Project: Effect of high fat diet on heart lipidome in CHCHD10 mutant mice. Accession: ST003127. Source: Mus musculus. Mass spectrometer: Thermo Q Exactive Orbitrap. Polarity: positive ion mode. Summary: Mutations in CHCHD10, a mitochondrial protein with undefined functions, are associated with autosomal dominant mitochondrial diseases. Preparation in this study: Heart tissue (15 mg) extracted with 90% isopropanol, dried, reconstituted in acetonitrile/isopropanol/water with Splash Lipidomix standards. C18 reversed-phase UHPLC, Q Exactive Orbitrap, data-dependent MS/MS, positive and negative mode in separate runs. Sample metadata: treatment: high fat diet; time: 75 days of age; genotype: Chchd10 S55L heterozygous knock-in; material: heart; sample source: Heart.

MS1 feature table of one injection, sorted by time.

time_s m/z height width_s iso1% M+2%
1373 682.6327 4.0e5 12 - -
1373 637.5585 4.0e5 8 - -
1373 664.9444 3.0e5 10 - -
1373 861.5027 2.6e5 8 - -
1374 828.6493 1.8e6 7 59 -
1374 901.7828 8.8e5 15 - -
1374 936.8167 6.8e5 14 - -
1374 812.6233 5.7e5 7 - -
1374 794.6201 5.3e5 7 - -
1374 846.7231 4.3e5 10 - -
1374 836.4912 4.3e5 13 - -
1374 984.8578 3.2e5 14 73 -
1374 699.2559 3.1e5 14 - -
1374 936.7637 2.8e5 26 - -
1374 987.8765 2.7e5 12 - -
1374 820.8464 2.4e5 7 - -
1375 653.6631 1.7e6 9 28 -
1375 646.6486 1.3e6 11 55 -
1375 696.6857 1.1e6 9 47 -
1375 975.8769 6.8e5 21 - -
1375 892.7189 5.9e5 9 - -
1375 726.6957 3.7e5 8 - -
1375 852.7633 3.1e5 17 71 -
1375 1001.8912 3.0e5 20 - -
1375 780.6704 2.4e5 8 - -
1375 565.5671 2.4e5 7 - -
1376 1068.3484 4.5e6 7 96 90
1376 664.6599 1.8e6 11 56 -
1376 840.7632 1.7e6 15 47 -
1376 875.7680 1.5e6 14 68 31
1376 551.5039 1.2e6 9 35 -
1376 962.8754 8.0e5 8 79 -
1376 849.7524 8.0e5 11 77 -
1376 411.3465 7.1e5 8 - -
1376 806.6857 6.8e5 7 66 -
1376 782.5699 6.2e5 43 - -
1376 958.8445 6.1e5 18 - -
1376 893.7216 5.8e5 8 - -
1376 1030.8173 5.4e5 16 46 -
1376 1002.9054 4.7e5 9 76 -
1376 800.6766 4.6e5 11 - -
1376 1035.8148 4.2e5 6 - -
1376 833.7045 3.4e5 7 - -
1376 936.8576 3.4e5 9 94 -
1376 694.6700 2.4e5 9 - -
1377 549.4875 1.7e6 12 32 -
1377 780.7070 1.6e6 9 53 -
1377 615.5343 1.5e6 21 - -
1377 437.3621 1.4e6 7 27 -
1377 820.7376 1.3e6 8 61 25
1377 811.6029 1.2e6 41 - -
1377 972.8569 1.1e6 23 71 -
1377 976.8885 1.0e6 15 58 -
1377 758.5679 8.8e5 22 - -
1377 944.8268 8.2e5 18 88 -
1377 338.3414 7.6e5 67 - -
1377 653.5485 7.1e5 11 30 -
1377 960.8589 6.8e5 16 84 -
1377 810.7185 6.2e5 9 61 -
1377 950.8728 6.1e5 6 - -
1377 902.7818 5.9e5 13 68 -
1377 862.6929 5.4e5 8 62 -
1377 933.8296 4.5e5 9 - -
1377 941.7964 4.3e5 21 - -
1377 999.8767 4.3e5 11 - -
1377 793.7106 4.2e5 5 - -
1377 848.7690 3.9e5 6 - -
1377 937.8213 3.7e5 14 - -
1377 888.7096 3.7e5 6 - -
1377 777.6713 3.5e5 6 - -
1377 879.7831 3.5e5 17 - -
1377 818.7218 3.3e5 6 - -
1377 676.9996 3.3e5 9 - -
1377 609.5235 3.1e5 8 - -
1377 526.4309 3.0e5 19 - -
1377 731.6061 2.5e5 6 - -
1378 857.7577 2.4e6 14 86 28
1378 883.7734 2.1e6 16 67 -
1378 794.7218 1.6e6 8 - -
1378 748.6439 1.4e6 19 - -
1378 806.7226 1.1e6 8 59 -
1378 839.7523 1.1e6 31 - -
1378 1004.8045 8.2e5 7 62 -
1378 766.6919 8.1e5 7 51 -
1378 752.6764 8.0e5 7 46 -
1378 832.7404 7.1e5 8 56 -
1378 839.6989 6.5e5 11 - -
1378 959.8455 6.0e5 9 - -
1378 970.8402 5.1e5 5 51 -
1378 934.8407 4.8e5 17 62 -
1378 734.5692 4.8e5 7 40 -
1378 988.8899 4.8e5 13 88 -
1378 932.8299 4.4e5 8 - -
1378 768.7050 4.3e5 6 - -
1378 766.5796 3.8e5 20 - -
1378 826.7141 3.8e5 11 - -
1378 782.6440 3.7e5 5 - -
1378 972.7701 3.1e5 5 - -
1378 715.5857 2.4e5 5 - -
1378 804.7055 2.4e5 5 - -
